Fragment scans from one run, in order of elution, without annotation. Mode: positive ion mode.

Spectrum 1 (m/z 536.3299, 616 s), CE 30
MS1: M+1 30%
(74.1032,2); (157.8290,2); (178.0374,2); (299.0617,4); (349.2086,30); (363.2248,30); (381.9388,2); (486.5947,2); (536.3301,100)

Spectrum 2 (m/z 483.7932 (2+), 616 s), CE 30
(87.0442,6); (89.0601,100); (133.0857,33); (147.0437,32); (177.1116,12); (349.1824,6); (437.2342,16); (481.2618,17); (525.2881,14); (685.3960,12); (729.4194,14); (730.4247,6); (773.4454,15); (817.4792,11)

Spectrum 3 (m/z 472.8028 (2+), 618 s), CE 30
(81.0704,7); (87.0446,12); (89.0601,100); (90.0635,2); (92.6750,5); (99.0807,12); (107.0704,2); (133.0858,61); (134.0890,2); (140.0684,2); (143.1067,2); (177.1119,13)

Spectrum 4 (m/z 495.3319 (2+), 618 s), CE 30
(81.0706,4); (86.0967,4); (87.0444,16); (89.0600,77); (90.0630,3); (92.6748,8); (99.0807,9); (133.0858,48); (134.0892,2); (143.1068,2); (175.0962,3); (177.1123,8); (184.0731,100); (349.1983,3)

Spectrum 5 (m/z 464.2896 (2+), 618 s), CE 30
(73.0292,3); (81.0706,7); (87.0444,11); (89.0600,100); (90.0636,2); (92.6750,6); (99.0806,10); (107.0707,3); (131.0706,2); (133.0858,47); (134.0893,2); (143.1071,5); (177.1119,11)

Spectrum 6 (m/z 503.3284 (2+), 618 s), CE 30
(87.0445,14); (89.0600,100); (90.0636,2); (99.0807,9); (119.0520,3); (130.0860,3); (131.0700,6); (133.0858,68); (134.0889,3); (143.1064,3); (147.0467,3); (177.1115,16); (552.4709,2); (779.2622,3)

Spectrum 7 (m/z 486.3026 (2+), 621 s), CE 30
(73.0287,3); (81.0706,3); (87.0446,12); (89.0600,100); (90.0636,2); (99.0808,9); (107.0702,6); (131.0698,3); (133.0857,56); (134.0882,3); (177.1118,8); (439.8438,3); (779.3489,2)

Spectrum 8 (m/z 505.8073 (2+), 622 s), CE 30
(87.0446,12); (89.0601,100); (119.0526,11); (133.0858,36); (177.1122,11); (393.2077,13); (437.2382,16); (481.2630,10); (729.4252,9); (773.4539,16); (774.4547,9); (817.4706,16); (818.4794,8); (861.4988,12)

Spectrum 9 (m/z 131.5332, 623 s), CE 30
(69.0704,3); (84.0448,3); (85.0481,6); (86.0968,100); (87.0043,19); (88.0045,12); (89.0022,3); (96.0096,4); (97.0098,20); (98.0074,5); (106.0149,2); (111.0203,2); (113.9637,3); (115.9641,2)

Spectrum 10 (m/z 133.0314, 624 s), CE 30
(69.0704,4); (86.0968,100); (87.0267,2); (87.1001,11); (88.0219,7); (89.0022,9); (98.0075,13); (99.0062,2); (107.0128,2)

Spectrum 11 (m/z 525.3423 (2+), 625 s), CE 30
(81.0704,3); (87.0444,15); (88.0396,3); (89.0600,100); (99.0806,8); (107.0704,4); (131.0705,5); (133.0858,71); (134.0893,4); (143.1066,4); (177.1119,18); (184.0730,6); (195.1229,3); (341.3047,9)

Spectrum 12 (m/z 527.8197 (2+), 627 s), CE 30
(87.0444,10); (89.0601,100); (133.0856,41); (342.3087,26); (393.2100,12); (407.8164,11); (425.8268,39); (437.2355,15); (443.8336,22); (481.8181,33); (579.3303,11); (817.4748,30); (861.5028,23); (905.5239,13)

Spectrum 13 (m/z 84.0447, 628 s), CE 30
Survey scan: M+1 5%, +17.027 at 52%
(55.0549,1); (56.0502,19); (57.0341,1); (84.0448,100)

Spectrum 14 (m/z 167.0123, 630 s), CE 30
(84.9601,22); (102.9705,6); (103.0542,2); (120.0808,100); (120.9808,4); (121.0842,15); (124.0505,2); (125.9643,2); (126.0547,2); (127.0501,3); (131.0491,3); (142.9667,5); (143.9967,3); (149.0231,13)

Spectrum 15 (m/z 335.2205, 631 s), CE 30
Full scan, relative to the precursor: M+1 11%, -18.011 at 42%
(99.0446,48); (101.0599,55); (105.0702,48); (111.0445,53); (119.0853,74); (129.0542,87); (131.0856,54); (133.1009,54); (183.9100,48); (189.1635,82); (203.1059,92); (214.1080,53); (317.2126,57); (335.2196,100)

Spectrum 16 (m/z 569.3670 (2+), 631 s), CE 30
(81.0703,4); (87.0446,13); (89.0600,100); (90.0635,3); (99.0806,7); (104.1066,2); (131.0701,3); (133.0858,73); (134.0891,2); (143.1065,3); (177.1120,22); (209.5219,2); (617.4368,2); (796.7424,3)

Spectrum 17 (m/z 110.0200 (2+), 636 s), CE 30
(69.0704,4); (77.9990,3); (82.0656,2); (86.0068,2); (87.0044,100); (87.5059,6); (88.0042,2); (94.0122,3); (96.0096,36); (97.0096,5); (98.5122,15); (113.9637,23); (131.9741,19)

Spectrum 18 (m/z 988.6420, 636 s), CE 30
(450.2371,76); (470.2234,65); (488.2025,56); (581.2792,92); (692.3126,65); (709.3404,100); (808.4088,88); (939.4662,31); (955.4724,75); (956.4751,32)

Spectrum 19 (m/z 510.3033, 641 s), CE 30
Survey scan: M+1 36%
(74.0969,2); (104.1074,3); (140.0680,100); (141.0714,3)

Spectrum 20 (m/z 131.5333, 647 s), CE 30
(69.0704,3); (84.0448,3); (85.0481,6); (86.0968,100); (87.0043,20); (88.0045,14); (89.0022,4); (96.0096,5); (97.0098,23); (98.0074,5); (106.0149,3); (111.0202,3); (113.9637,3); (115.9640,3)

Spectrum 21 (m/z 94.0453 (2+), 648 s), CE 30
(53.0393,12); (54.0346,8); (59.5217,11); (67.0548,5); (68.5269,6); (71.0296,100); (71.5301,17); (78.0374,6); (80.0348,69); (80.5356,9); (82.5375,31); (91.0546,24); (91.5425,8); (105.0451,9)

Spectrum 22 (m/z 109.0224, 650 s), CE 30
(67.0548,3); (77.9992,4); (82.0657,2); (86.0067,11); (87.0044,100); (94.0121,4); (95.0119,2); (96.0095,28)

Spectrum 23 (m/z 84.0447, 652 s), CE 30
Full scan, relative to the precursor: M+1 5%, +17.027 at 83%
(56.0502,16); (57.0341,1); (84.0448,100)

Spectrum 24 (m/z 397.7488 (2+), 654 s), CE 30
(73.0290,27); (73.0653,7); (80.0548,38); (87.0444,15); (89.0601,100); (92.6764,5); (93.0372,8); (102.0676,29); (116.0740,6); (124.0803,10); (133.0856,47); (177.1117,6); (203.0527,26); (685.1469,5)

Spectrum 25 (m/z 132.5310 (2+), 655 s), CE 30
(69.0704,4); (86.0968,100); (87.1000,7); (88.0046,10); (88.0219,3); (89.0022,8); (97.0098,17); (98.0075,12); (99.5124,9); (100.5101,9); (107.0126,2); (108.5176,5); (109.5153,3); (115.9641,2)

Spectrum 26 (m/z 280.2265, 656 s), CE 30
(57.0706,30); (58.0739,3); (149.0231,100); (150.0264,22); (167.0336,4); (219.1739,7)

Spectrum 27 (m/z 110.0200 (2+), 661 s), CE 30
(55.0550,2); (69.0705,5); (72.9375,2); (77.9989,3); (87.0044,100); (87.5059,6); (88.0045,3); (94.0121,3); (96.0096,34); (97.0096,7); (98.5123,14); (113.9637,24); (131.9741,19); (154.9897,2)

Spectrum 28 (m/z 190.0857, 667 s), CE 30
(121.0284,2); (149.0231,100); (150.0264,6); (167.0336,2)

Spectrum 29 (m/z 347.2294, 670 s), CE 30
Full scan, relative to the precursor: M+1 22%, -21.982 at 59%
(54.0371,1); (60.0365,1); (80.9423,1); (95.0869,1); (136.0614,3); (163.9059,1); (196.7734,1); (224.9563,1); (249.0752,1); (257.8743,1); (347.2299,100)

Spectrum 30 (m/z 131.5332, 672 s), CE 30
(69.0705,3); (84.0448,3); (85.0481,7); (86.0968,100); (87.0044,21); (88.0046,23); (89.0023,6); (96.0097,5); (97.0098,36); (98.0075,9); (106.0150,4); (111.0203,5); (113.9637,3); (115.9642,4)

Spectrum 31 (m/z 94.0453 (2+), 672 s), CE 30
(53.0393,13); (54.0346,6); (59.5218,9); (68.5270,12); (71.0296,100); (71.5300,15); (78.0375,7); (80.0348,78); (80.5355,10); (82.5375,38); (91.0545,29); (91.5427,10); (105.0451,9); (118.0348,6)

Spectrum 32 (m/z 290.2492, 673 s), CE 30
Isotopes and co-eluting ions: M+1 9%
(88.0762,2); (114.0723,5); (119.0483,2); (147.0806,2); (225.9902,2); (228.2321,9); (244.0026,7); (246.2415,11); (253.2321,5); (254.2283,60); (255.2307,5); (272.2398,5); (273.1849,2); (290.2493,100)

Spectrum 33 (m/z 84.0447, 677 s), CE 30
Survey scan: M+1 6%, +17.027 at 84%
(56.0502,18); (57.0341,1); (84.0448,100)

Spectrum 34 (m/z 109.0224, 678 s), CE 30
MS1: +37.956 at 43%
(67.0548,3); (77.9991,5); (86.0068,10); (87.0044,100); (94.0122,5); (95.0117,3); (96.0096,25)

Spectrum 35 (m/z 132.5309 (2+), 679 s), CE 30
(69.0704,3); (86.0968,100); (87.1000,6); (88.0045,14); (88.0219,3); (89.0022,12); (97.0098,22); (98.0074,18); (99.5124,13); (100.5101,10); (106.0149,4); (108.5176,6); (109.5153,5); (115.9642,3)

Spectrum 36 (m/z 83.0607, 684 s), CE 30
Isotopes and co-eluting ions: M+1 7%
(55.0549,13); (56.0502,100); (59.0499,3); (70.0655,4); (74.0968,3); (83.0608,28)

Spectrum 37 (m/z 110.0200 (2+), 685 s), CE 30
(69.0705,5); (77.9990,3); (86.0068,2); (86.5059,3); (87.0044,100); (87.5058,5); (88.0045,4); (94.0122,3); (96.0096,37); (96.5105,3); (97.0097,10); (98.5123,16); (113.9638,23); (131.9741,19)

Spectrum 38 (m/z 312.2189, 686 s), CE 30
(85.1016,3); (113.0962,3); (184.0993,10); (197.1071,7); (225.1384,11); (228.1254,100); (229.1331,13); (255.1488,24); (256.1531,2); (281.2008,12); (312.2188,3)

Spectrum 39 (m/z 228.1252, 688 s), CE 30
(119.9751,13); (123.9452,9); (128.9507,8); (134.9622,7); (146.9612,22); (163.9400,23); (163.9644,18); (181.9507,50); (181.9756,6); (184.0995,13); (186.9559,9); (197.1071,100); (204.9668,7); (228.1248,54)

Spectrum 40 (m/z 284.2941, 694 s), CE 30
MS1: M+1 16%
(284.2297,1); (284.2944,100)

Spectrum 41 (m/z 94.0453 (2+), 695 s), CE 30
(53.0393,13); (54.0346,11); (59.5218,10); (68.5269,10); (71.0296,100); (71.5302,13); (72.0284,7); (78.0374,7); (80.0348,57); (80.5357,7); (82.5375,30); (91.0547,25); (91.5425,6); (105.0449,7)

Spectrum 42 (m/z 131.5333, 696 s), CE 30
(69.0705,3); (85.0481,7); (86.0968,100); (87.0044,22); (88.0046,38); (89.0022,10); (96.0096,5); (97.0098,60); (98.0074,15); (106.0150,8); (111.0203,6); (113.9636,3); (115.9641,7); (116.9721,3)

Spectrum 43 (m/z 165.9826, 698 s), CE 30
(84.9601,4); (120.0808,100); (121.0842,3); (131.0490,4); (142.9668,7); (149.0232,3)

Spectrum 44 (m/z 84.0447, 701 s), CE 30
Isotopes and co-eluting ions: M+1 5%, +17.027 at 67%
(55.0550,1); (56.0502,17); (84.0448,100)

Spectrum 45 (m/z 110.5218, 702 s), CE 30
(55.0550,5); (68.0500,5); (69.0705,17); (72.9376,2); (77.9990,3); (82.0656,2); (83.0609,3); (87.0044,100); (88.0046,15); (94.0121,2); (96.0096,36); (97.0098,28); (106.0149,5)

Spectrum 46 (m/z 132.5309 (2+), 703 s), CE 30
(86.0968,100); (87.1000,6); (88.0046,27); (89.0023,18); (97.0098,41); (98.0075,32); (99.5125,24); (100.5102,21); (106.0149,5); (107.0128,5); (108.5177,10); (109.5153,8); (111.0203,4); (115.9642,6)

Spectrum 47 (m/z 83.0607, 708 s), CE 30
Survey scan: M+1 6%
(55.0549,13); (56.0502,100); (59.0500,5); (74.0969,5); (83.0609,31)

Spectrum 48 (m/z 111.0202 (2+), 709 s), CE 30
(55.0550,9); (69.0705,24); (87.0044,100); (87.5058,8); (88.0045,22); (88.5034,16); (96.0096,37); (97.0098,49); (98.0074,9); (98.5123,18); (106.0149,10); (113.9638,26); (115.9641,8); (131.9742,20)

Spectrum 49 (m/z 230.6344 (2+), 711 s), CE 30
(57.0706,49); (71.0861,43); (72.0450,25); (72.0815,11); (86.0965,20); (165.9627,26); (185.1332,10); (189.0905,12); (195.1373,48); (212.0909,11); (213.1281,10); (228.1257,100); (259.0897,34); (285.1047,33)

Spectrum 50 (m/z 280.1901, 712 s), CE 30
(57.0706,31); (58.0739,3); (149.0231,100); (150.0264,20); (167.0336,4); (168.0652,2); (280.1901,3)

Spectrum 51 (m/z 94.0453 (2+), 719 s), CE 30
(53.0393,16); (54.0346,15); (59.5219,8); (67.0549,10); (68.5269,8); (71.0296,100); (71.5304,13); (80.0348,54); (80.5354,9); (82.5375,36); (83.0385,7); (91.0545,28); (91.5428,10); (105.0450,11)

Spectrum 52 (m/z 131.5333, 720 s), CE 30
(85.0481,7); (86.0968,95); (87.0044,28); (88.0045,54); (89.0022,14); (96.0096,9); (97.0098,100); (98.0074,26); (106.0149,15); (107.0126,5); (111.0202,10); (113.9637,5); (115.9641,12); (116.9720,4)

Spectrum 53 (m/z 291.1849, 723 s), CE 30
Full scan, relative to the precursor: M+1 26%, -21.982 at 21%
(248.1293,2); (291.1851,100)

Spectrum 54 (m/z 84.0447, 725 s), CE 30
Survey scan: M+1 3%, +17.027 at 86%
(56.0502,17); (84.0448,100)

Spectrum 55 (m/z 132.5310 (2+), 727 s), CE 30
(86.0968,100); (88.0046,37); (89.0022,31); (97.0098,70); (98.0074,60); (99.5124,38); (100.5101,33); (106.0149,12); (107.0126,9); (108.5176,20); (109.5153,18); (111.0203,7); (115.9642,10); (117.9596,6)

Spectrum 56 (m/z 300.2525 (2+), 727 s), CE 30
(57.0706,10); (62.0607,28); (81.0702,20); (102.0915,100); (123.1167,42); (145.0493,16); (163.1480,10); (258.2690,25); (282.2782,24); (298.3102,32); (300.2530,9); (416.3365,78); (417.3395,21); (538.4416,11)

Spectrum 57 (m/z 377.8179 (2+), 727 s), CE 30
(62.0608,3); (84.0812,26); (92.6754,6); (102.0916,25); (123.1167,19); (166.1588,2); (234.1772,100); (234.6788,31); (284.1850,16); (288.2889,8); (302.1955,27); (337.1677,2); (406.2955,3); (424.3044,6)

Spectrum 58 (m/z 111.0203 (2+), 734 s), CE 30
(69.0705,26); (87.0044,100); (87.5061,8); (88.0046,28); (88.5035,24); (96.0096,33); (97.0098,59); (98.0075,11); (98.5123,15); (106.0150,10); (113.9638,25); (115.9643,10); (131.9742,15); (133.9744,10)

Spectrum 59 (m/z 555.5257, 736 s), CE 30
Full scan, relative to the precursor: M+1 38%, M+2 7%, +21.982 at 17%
(256.2631,12); (281.2632,13); (282.2597,100); (283.2628,8); (555.5266,5)

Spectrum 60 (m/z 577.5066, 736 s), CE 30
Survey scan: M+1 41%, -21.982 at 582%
(57.0706,1); (67.0550,1); (69.0706,1); (71.0862,1); (81.0704,1); (83.0861,1); (95.0858,2); (109.1013,1); (123.1168,1); (184.0736,1); (577.5086,100)

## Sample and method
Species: Mus musculus
Acquired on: Thermo Q Exactive Orbitrap
Sample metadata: material: kidney; strain: C57BL/6; method: positive mode; time: day 21 after surgery; treatment: unilateral ischemia-reperfusion (UIR)
Project: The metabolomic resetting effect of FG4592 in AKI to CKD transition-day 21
